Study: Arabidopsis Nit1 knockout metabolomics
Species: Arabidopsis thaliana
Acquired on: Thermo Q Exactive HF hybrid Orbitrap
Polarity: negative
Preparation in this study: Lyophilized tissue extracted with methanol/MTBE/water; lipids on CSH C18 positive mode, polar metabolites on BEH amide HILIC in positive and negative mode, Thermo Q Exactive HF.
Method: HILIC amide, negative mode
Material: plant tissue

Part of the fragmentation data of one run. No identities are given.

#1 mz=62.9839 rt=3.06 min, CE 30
ProductMz|int
62.9841|100
62.9910|30

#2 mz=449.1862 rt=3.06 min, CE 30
ProductMz|int
61.9870|100
62.9841|2

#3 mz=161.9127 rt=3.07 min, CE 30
ProductMz|int
115.9195|100
161.9127|34
61.9870|5

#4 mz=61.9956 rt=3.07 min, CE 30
ProductMz|int
61.9870|100

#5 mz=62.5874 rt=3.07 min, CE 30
ProductMz|int
61.9869|100
62.9839|2
62.9910|1

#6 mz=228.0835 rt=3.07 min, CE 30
ProductMz|int
61.9870|100

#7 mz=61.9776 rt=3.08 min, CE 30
ProductMz|int
61.9870|100

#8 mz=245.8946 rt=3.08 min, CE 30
ProductMz|int
61.9870|100
245.8948|40
199.9012|39
153.9078|2
63.9913|2

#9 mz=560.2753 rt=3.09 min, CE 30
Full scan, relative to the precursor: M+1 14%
ProductMz|int
61.9870|100
228.0836|9

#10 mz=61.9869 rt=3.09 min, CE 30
ProductMz|int
61.9870|100

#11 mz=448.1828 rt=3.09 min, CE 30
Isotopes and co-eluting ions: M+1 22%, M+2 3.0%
ProductMz|int
61.9870|100

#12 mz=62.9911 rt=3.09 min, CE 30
ProductMz|int
62.9841|100
62.9910|31

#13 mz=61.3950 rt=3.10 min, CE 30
ProductMz|int
61.3940|100
61.8536|93
61.5899|9

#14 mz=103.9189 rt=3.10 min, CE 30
ProductMz|int
103.9191|100
87.9242|1

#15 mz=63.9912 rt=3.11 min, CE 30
ProductMz|int
63.9913|100

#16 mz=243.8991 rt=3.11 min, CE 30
ProductMz|int
61.9870|100
197.9060|47
243.8994|44
103.9191|3
151.9142|2
215.9203|2
149.9120|2
105.9233|1

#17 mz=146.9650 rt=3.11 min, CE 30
ProductMz|int
61.9871|100
67.7798|1

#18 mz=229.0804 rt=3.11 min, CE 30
ProductMz|int
61.9870|100
62.9841|6
62.9912|2

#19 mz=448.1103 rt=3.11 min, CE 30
ProductMz|int
61.9870|100

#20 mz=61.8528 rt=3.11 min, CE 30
ProductMz|int
61.9870|100

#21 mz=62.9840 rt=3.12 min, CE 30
ProductMz|int
62.9841|100
62.9909|29

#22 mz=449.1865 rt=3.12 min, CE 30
ProductMz|int
61.9870|100
62.9841|2

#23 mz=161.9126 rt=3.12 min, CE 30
ProductMz|int
115.9196|100
161.9128|31
61.9871|4

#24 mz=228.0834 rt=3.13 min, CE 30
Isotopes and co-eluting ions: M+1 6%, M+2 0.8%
ProductMz|int
61.9870|100

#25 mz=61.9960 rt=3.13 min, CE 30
ProductMz|int
61.9870|100

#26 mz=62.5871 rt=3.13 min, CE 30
ProductMz|int
61.9869|100
62.9839|3
62.9910|1

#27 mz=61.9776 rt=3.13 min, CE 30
ProductMz|int
61.9870|100

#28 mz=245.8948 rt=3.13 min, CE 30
ProductMz|int
61.9870|100
199.9013|42
245.8948|42
63.9913|2
153.9084|2

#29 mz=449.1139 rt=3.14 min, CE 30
ProductMz|int
61.9870|100
62.9841|2

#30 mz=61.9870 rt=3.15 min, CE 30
ProductMz|int
61.9870|100

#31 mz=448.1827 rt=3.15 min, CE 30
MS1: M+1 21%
ProductMz|int
61.9870|100

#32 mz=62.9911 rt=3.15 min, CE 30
ProductMz|int
62.9841|100
62.9909|30

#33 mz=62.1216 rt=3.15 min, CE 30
ProductMz|int
61.9870|100

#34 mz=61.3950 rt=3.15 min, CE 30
ProductMz|int
61.8521|100
61.3931|43
61.3971|42
61.5800|22
61.5905|15

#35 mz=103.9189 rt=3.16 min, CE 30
ProductMz|int
103.9190|100
103.9414|1

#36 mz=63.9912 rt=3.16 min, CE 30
ProductMz|int
63.9913|100

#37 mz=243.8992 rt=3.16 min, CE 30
ProductMz|int
61.9870|100
197.9060|43
243.8993|41
151.9143|3
103.9191|3
215.9201|3
149.9120|1
105.9245|1

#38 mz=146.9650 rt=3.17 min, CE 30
ProductMz|int
61.9870|100
146.9652|1

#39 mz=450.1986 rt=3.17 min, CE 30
ProductMz|int
61.9870|100
63.9913|5

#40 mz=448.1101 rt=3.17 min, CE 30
ProductMz|int
61.9870|100

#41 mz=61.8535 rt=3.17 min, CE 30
ProductMz|int
61.9870|100

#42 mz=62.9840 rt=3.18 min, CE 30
ProductMz|int
62.9841|100
62.9910|30

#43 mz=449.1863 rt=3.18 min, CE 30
ProductMz|int
61.9870|100
62.9841|2

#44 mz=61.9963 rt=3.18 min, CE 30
ProductMz|int
61.9870|100

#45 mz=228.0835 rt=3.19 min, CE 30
ProductMz|int
61.9870|100

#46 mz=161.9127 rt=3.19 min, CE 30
ProductMz|int
115.9196|100
161.9128|31
61.9871|4

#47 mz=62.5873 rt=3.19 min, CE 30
ProductMz|int
61.9869|100
62.9839|3
62.9909|1

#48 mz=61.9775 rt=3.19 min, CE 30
ProductMz|int
61.9870|100

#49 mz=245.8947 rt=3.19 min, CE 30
ProductMz|int
61.9870|100
199.9013|41
245.8948|39
153.9075|2
63.9912|1

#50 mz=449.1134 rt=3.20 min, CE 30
ProductMz|int
61.9870|100
62.9841|2

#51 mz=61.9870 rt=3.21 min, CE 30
ProductMz|int
61.9870|100

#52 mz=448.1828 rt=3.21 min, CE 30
ProductMz|int
61.9870|100

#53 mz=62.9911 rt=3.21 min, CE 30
ProductMz|int
62.9841|100
62.9910|32

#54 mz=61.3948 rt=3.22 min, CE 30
ProductMz|int
61.3958|100
61.8531|59
61.5802|21
61.7235|15
61.5906|13

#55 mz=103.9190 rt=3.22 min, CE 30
ProductMz|int
103.9191|100

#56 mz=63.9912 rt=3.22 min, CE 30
ProductMz|int
63.9913|100

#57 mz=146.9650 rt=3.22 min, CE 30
ProductMz|int
61.9870|100

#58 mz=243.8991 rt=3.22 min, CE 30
ProductMz|int
61.9870|100
197.9060|40
243.8994|35
151.9129|3
103.9191|3
215.9205|2
149.9123|1
105.9232|1

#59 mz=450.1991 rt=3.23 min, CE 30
ProductMz|int
61.9870|100
63.9913|5

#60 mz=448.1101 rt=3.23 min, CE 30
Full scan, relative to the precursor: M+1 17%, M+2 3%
ProductMz|int
61.9870|100

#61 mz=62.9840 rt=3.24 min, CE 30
ProductMz|int
62.9841|100
62.9911|30

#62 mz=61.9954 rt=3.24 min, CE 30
ProductMz|int
61.9870|100

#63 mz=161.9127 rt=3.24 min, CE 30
ProductMz|int
115.9196|100
161.9128|31
61.9871|4
